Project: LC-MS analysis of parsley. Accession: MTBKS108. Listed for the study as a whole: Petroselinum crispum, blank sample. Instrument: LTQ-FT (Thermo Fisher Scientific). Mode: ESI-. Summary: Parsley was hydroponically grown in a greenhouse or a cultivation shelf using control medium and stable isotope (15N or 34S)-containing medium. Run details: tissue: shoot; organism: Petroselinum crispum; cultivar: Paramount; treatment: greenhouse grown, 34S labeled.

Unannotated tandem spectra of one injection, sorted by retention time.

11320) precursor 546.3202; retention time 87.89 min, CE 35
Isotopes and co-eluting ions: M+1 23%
349.311: 100

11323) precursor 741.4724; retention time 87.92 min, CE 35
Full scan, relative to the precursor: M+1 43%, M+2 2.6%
505.378: 100
277.255: 19
279.349: 7
280.333: 4

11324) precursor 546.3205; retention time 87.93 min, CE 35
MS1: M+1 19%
349.319: 100

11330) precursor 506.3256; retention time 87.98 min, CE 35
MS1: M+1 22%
281.345: 100

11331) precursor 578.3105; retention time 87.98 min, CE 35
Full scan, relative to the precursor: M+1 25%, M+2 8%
408.276: 100
283.299: 91
211.253: 27
518.470: 23
241.197: 20
480.295: 18
264.985: 10
167.173: 10
534.438: 6
448.521: 6
532.028: 5
345.297: 4
229.083: 4
224.968: 4

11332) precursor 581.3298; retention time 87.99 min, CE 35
562.310: 100
563.411: 70
365.330: 14
366.437: 7
347.341: 6
348.374: 4

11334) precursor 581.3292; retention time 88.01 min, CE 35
563.387: 100
562.363: 72
366.401: 9
365.263: 6
227.051: 5
348.330: 5
301.190: 4

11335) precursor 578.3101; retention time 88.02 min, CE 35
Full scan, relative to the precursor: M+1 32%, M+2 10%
408.286: 100
283.335: 72
480.359: 29
211.146: 21
241.206: 15
532.233: 12
265.193: 8
559.441: 8
225.012: 7
518.535: 7
381.087: 6
229.206: 6
166.942: 6
535.455: 5

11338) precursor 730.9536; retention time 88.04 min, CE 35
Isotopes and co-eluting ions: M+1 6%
281.117: 100
684.343: 76
630.395: 74
381.102: 69
713.389: 67
694.415: 53
580.948: 51
331.062: 45
277.187: 42
670.023: 41
314.168: 34
553.568: 33
596.682: 33
219.150: 32
531.209: 28
712.669: 26
449.509: 25
460.334: 25
432.036: 25
645.983: 24
505.150: 24
381.825: 22
631.446: 22
672.304: 22
403.320: 20
363.381: 20
466.375: 18
702.656: 17
431.269: 17
644.689: 16
686.964: 16
481.002: 15
332.152: 15
351.399: 15
377.353: 15
372.803: 15

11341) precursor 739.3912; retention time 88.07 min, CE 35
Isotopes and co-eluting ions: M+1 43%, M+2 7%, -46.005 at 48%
693.449: 100
279.274: 65
692.777: 13
461.224: 10
720.950: 10
459.319: 8
630.996: 7
699.311: 7
249.127: 5
467.372: 4
476.323: 4

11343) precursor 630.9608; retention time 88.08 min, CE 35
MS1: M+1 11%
280.857: 100
331.082: 80
562.557: 58
563.532: 41
447.454: 40
381.049: 38
585.311: 38
546.607: 34
497.410: 28
555.409: 25
342.092: 24
391.762: 23
269.107: 23
235.085: 22
279.223: 21
418.190: 18
428.101: 16
431.109: 16
299.824: 16
255.318: 16
572.000: 16
604.670: 16
415.341: 15
610.499: 14
469.134: 12
248.100: 11
349.079: 11
277.338: 11
527.774: 10
493.807: 10
541.720: 10
318.964: 9
377.422: 8
495.313: 8
282.049: 8
518.583: 7

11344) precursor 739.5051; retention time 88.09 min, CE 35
693.355: 100
279.193: 40
249.282: 8
459.388: 6
461.294: 5
631.084: 5
721.569: 5

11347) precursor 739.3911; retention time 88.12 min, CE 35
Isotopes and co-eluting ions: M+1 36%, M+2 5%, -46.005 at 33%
693.449: 100
279.338: 47
692.822: 10
461.160: 7
721.522: 7
249.237: 6
631.167: 4

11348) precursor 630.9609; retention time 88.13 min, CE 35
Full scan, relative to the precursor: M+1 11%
563.163: 100
280.931: 84
600.527: 55
546.531: 53
381.218: 52
562.155: 46
199.001: 43
495.348: 38
584.697: 35
613.190: 34
355.269: 34
319.018: 32
279.250: 29
470.774: 28
494.356: 27
331.117: 27
611.212: 27
505.831: 25
566.833: 25
586.377: 23
332.073: 20
587.233: 19
387.335: 17
351.168: 17
569.135: 15
411.094: 14
481.446: 14
573.455: 12
448.828: 10
269.316: 10
594.538: 10
459.350: 10
374.848: 10
433.940: 10
447.198: 9
253.164: 9

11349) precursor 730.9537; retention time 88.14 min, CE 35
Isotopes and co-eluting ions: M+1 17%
431.117: 100
331.035: 95
381.188: 84
580.633: 69
657.379: 64
713.076: 64
686.870: 62
318.860: 60
273.053: 56
584.591: 54
268.920: 53
625.196: 53
278.095: 50
666.596: 50
583.585: 48
684.484: 46
308.001: 45
308.913: 45
585.514: 42
713.803: 40
716.105: 39
419.042: 35
605.320: 34
442.006: 30
694.396: 29
652.280: 27
506.550: 26
297.696: 25
547.398: 24
669.414: 23
495.420: 21
670.538: 21
714.743: 20
398.473: 20
563.265: 20
689.293: 18

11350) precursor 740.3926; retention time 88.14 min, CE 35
694.396: 100
279.321: 66
277.108: 20
693.468: 13
280.297: 9
477.245: 7
459.330: 6
722.516: 6
462.491: 5
253.265: 5
480.408: 5
249.086: 5
461.215: 4
721.678: 4

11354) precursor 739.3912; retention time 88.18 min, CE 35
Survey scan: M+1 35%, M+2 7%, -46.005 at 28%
694.371: 100
279.254: 87
277.273: 24
693.279: 19
459.320: 12
283.354: 11
462.171: 7
477.527: 4
250.293: 4

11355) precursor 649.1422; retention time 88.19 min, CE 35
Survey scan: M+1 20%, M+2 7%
605.208: 100
629.073: 9
613.278: 8
584.324: 8
631.423: 8
229.208: 5
393.314: 5
603.804: 4
397.214: 4
472.976: 4
558.362: 4

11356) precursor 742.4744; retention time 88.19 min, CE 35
505.261: 100
506.404: 65
277.280: 16
278.283: 6
279.235: 5

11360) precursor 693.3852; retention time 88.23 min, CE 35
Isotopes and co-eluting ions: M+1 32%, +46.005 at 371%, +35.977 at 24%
461.289: 100
443.331: 40
225.083: 18
249.204: 16
675.363: 11
207.126: 8

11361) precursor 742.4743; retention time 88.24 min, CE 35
505.287: 100
506.394: 54
277.290: 17
278.330: 8
696.251: 5

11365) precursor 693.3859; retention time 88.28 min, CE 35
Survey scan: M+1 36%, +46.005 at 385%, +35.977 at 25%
461.231: 100
443.328: 42
249.225: 14
675.207: 12
225.081: 12
279.189: 5
277.199: 5
439.401: 4

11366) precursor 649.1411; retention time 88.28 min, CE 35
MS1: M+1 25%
605.240: 100
630.606: 11
631.804: 11
618.643: 7
561.581: 6
553.067: 6
572.387: 5
395.143: 5
587.661: 4

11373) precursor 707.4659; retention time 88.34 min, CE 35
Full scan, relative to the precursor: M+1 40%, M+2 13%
279.329: 100
277.284: 77
445.140: 7
466.778: 5
447.107: 5
517.386: 4
687.862: 4

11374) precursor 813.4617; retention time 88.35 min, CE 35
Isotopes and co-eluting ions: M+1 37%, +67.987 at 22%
535.418: 100
561.216: 46
533.366: 32
745.473: 12
536.511: 11
534.239: 8
226.922: 7
792.978: 6
579.300: 6
562.303: 6
795.752: 4

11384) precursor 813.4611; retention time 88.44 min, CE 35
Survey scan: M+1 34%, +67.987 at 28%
535.315: 100
561.431: 81
533.361: 34
792.725: 20
560.615: 17
534.596: 17
536.370: 16
745.330: 10
579.224: 5
735.356: 4

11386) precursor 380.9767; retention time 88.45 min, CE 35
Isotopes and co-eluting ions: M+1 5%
363.303: 100
231.065: 62
362.353: 58
337.186: 45
293.353: 43
297.320: 30
283.245: 25
313.120: 24
169.004: 20
118.971: 16
353.197: 15
309.026: 13
267.055: 12
237.006: 12
337.787: 10
227.189: 10
309.973: 9
321.176: 9
360.869: 9
264.802: 8
325.391: 8
351.270: 7
228.980: 7
295.192: 7
240.253: 6
250.971: 6
336.062: 6
327.285: 6
247.296: 6
134.923: 5
311.317: 5
343.344: 5
281.196: 5
285.116: 5
339.385: 5
239.128: 5

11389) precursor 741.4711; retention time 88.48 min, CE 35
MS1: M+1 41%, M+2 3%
505.280: 100
277.275: 16

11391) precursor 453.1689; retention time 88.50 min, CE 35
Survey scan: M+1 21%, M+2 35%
175.020: 100
407.375: 61
355.216: 46
399.023: 20
435.434: 18
255.294: 14
339.230: 13
409.382: 12
391.418: 8
417.298: 7
337.226: 6
313.367: 5
357.247: 5
381.442: 4
369.126: 4

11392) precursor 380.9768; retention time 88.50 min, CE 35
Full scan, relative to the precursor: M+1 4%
362.939: 100
337.401: 50
168.978: 35
319.383: 21
119.093: 13
340.878: 13
190.973: 13
321.250: 12
277.194: 11
338.868: 11
339.674: 10
294.219: 9
261.101: 8
267.273: 8
353.117: 8
344.882: 7
309.207: 7
308.312: 7
324.198: 6
361.166: 6
293.360: 6
216.753: 5
181.065: 5
227.816: 5
233.193: 5
249.034: 5
225.213: 5
325.229: 4

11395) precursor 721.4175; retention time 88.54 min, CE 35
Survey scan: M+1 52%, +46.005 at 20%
703.355: 100
485.476: 8
291.250: 7
677.515: 6
508.930: 6
557.512: 5
647.135: 5

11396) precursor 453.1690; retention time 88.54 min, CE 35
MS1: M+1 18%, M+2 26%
175.045: 100
407.392: 55
355.203: 49
255.211: 21
399.031: 19
435.199: 15
313.342: 8
417.049: 8
339.315: 8
409.464: 6
256.238: 6
436.148: 5
311.058: 4
381.387: 4

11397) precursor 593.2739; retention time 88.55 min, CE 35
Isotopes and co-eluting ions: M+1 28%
315.219: 100
241.114: 73
299.075: 33
223.147: 20
575.026: 19
549.266: 17
547.258: 14
277.344: 12
531.470: 10
284.249: 9
575.711: 8
333.177: 8
535.421: 7
255.107: 6
275.101: 6
381.112: 6
521.620: 5
546.634: 5
402.291: 4

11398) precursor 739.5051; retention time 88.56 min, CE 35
279.291: 100
693.332: 95
721.364: 10
631.267: 6
477.282: 5
630.612: 4
459.432: 4
280.344: 4

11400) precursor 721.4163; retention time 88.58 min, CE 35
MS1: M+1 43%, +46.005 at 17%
703.423: 100
291.240: 11
485.426: 10
677.585: 9
467.368: 7
461.257: 6
484.413: 6
583.249: 5
674.680: 5

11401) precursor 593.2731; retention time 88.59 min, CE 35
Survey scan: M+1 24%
315.112: 100
299.190: 71
241.087: 65
223.108: 55
575.587: 52
277.286: 35
577.025: 22
547.087: 12
341.235: 10
339.255: 10
472.958: 9
556.772: 9
531.817: 9
333.212: 9
573.023: 9
509.313: 8
549.550: 8
284.107: 7
489.331: 7
537.641: 6
505.201: 5
467.232: 5
413.114: 5
397.171: 5
535.083: 5
577.762: 5

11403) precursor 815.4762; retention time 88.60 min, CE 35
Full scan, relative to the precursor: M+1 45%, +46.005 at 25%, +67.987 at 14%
535.252: 100
563.279: 57
536.154: 50
765.381: 47
537.296: 46
562.246: 25
581.270: 18
561.177: 14
796.862: 11
747.263: 10
579.179: 9
813.516: 7
756.063: 7
555.233: 7
564.528: 6
670.044: 5
771.535: 5
710.164: 5
769.209: 5
711.598: 5
657.394: 4
737.161: 4

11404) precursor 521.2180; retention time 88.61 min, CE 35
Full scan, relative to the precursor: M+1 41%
235.074: 100
285.223: 93
502.415: 64
191.030: 50
477.336: 47
503.345: 46
284.337: 34
504.353: 34
209.094: 33
433.368: 25
311.042: 17
270.095: 17
175.996: 16
505.696: 16
391.475: 11
475.363: 11
163.954: 10
227.272: 9
149.135: 9
465.513: 8
441.376: 8
449.088: 7
393.332: 6
403.362: 6
236.298: 6
296.264: 6
167.157: 6
193.015: 6
269.027: 6
472.073: 5
326.136: 5
379.060: 5
253.050: 4
481.109: 4
147.166: 4

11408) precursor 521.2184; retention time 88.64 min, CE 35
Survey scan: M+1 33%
235.123: 100
285.215: 63
191.099: 61
284.066: 40
502.381: 36
504.339: 35
503.243: 26
476.518: 26
477.410: 21
311.217: 19
269.701: 14
176.044: 14
164.057: 14
433.323: 11
213.039: 11
265.179: 11
209.039: 10
506.704: 9
193.075: 7
505.570: 7
478.513: 7
485.151: 6
434.224: 6
267.223: 6
453.122: 5
227.136: 5
149.093: 5
461.323: 4
313.733: 4

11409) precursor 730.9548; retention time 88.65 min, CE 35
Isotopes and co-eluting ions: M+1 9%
652.093: 100
281.054: 99
684.388: 89
271.132: 71
686.645: 66
687.314: 64
563.411: 63
381.066: 63
218.973: 60
710.074: 60
309.144: 48
471.280: 45
269.125: 40
431.171: 39
669.526: 37
668.888: 34
693.067: 33
593.298: 31
537.809: 30
388.242: 30
524.729: 28
426.391: 26
448.414: 26
712.443: 26
713.298: 25
240.997: 25
508.573: 25
579.059: 23
663.824: 23
329.237: 23
694.138: 23
691.092: 21
619.057: 21
597.916: 19
670.735: 17
702.589: 17
